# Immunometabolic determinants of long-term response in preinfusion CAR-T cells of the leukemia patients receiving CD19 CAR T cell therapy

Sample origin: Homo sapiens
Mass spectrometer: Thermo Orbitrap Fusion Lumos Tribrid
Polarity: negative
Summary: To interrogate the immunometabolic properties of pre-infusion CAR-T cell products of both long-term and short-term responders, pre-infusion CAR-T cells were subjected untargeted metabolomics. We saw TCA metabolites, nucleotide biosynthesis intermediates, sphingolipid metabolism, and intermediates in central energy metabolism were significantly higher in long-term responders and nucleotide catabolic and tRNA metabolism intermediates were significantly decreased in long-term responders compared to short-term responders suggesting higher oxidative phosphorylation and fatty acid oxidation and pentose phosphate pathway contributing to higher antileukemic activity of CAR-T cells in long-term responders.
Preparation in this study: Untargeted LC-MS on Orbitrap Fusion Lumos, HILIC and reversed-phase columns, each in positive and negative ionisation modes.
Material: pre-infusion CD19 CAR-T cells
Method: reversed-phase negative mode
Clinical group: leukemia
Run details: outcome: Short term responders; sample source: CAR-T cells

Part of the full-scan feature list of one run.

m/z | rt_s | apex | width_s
504.8553 | 723 | 6.4e4 | 2
722.5141 | 723 | 5.0e4 | 5
804.5772 | 724 | 2.6e5 | 6
372.9019 | 724 | 2.2e5 | 3
830.5926 | 724 | 2.1e5 | 6
164.9276 | 724 | 1.9e5 | 5
189.9320 | 724 | 1.7e5 | 5
452.8453 | 724 | 1.7e5 | 3
163.8978 | 724 | 1.6e5 | 8
520.8326 | 724 | 1.5e5 | 2
119.9077 | 724 | 1.5e5 | 9
434.8721 | 724 | 1.5e5 | 2
362.8758 | 724 | 1.2e5 | 9
201.9992 | 724 | 1.1e5 | 7
320.8868 | 724 | 1.1e5 | 3
145.9420 | 724 | 1.1e5 | 5
177.9035 | 724 | 9.0e4 | 5
766.5401 | 724 | 8.3e4 | 6
472.8134 | 724 | 8.1e4 | 2
136.8948 | 724 | 7.9e4 | 5
502.8597 | 724 | 7.7e4 | 3
852.5767 | 724 | 7.6e4 | 5
570.8473 | 724 | 7.1e4 | 2
773.5829 | 724 | 6.8e4 | 5
170.8713 | 724 | 6.6e4 | 7
802.5613 | 724 | 6.4e4 | 5
312.8586 | 724 | 6.4e4 | 3
165.8946 | 724 | 6.4e4 | 6
361.8902 | 724 | 6.3e4 | 3
166.9246 | 724 | 6.3e4 | 5
338.8596 | 724 | 6.1e4 | 7
337.8627 | 724 | 6.0e4 | 3
824.5462 | 724 | 5.4e4 | 4
522.8279 | 724 | 5.1e4 | 3
748.5300 | 724 | 5.0e4 | 6
154.9745 | 724 | 1.3e5 | 7
180.9738 | 725 | 3.3e5 | 10
885.5502 | 725 | 1.3e5 | 6
568.3626 | 725 | 1.3e5 | 7
230.9562 | 725 | 1.2e5 | 7
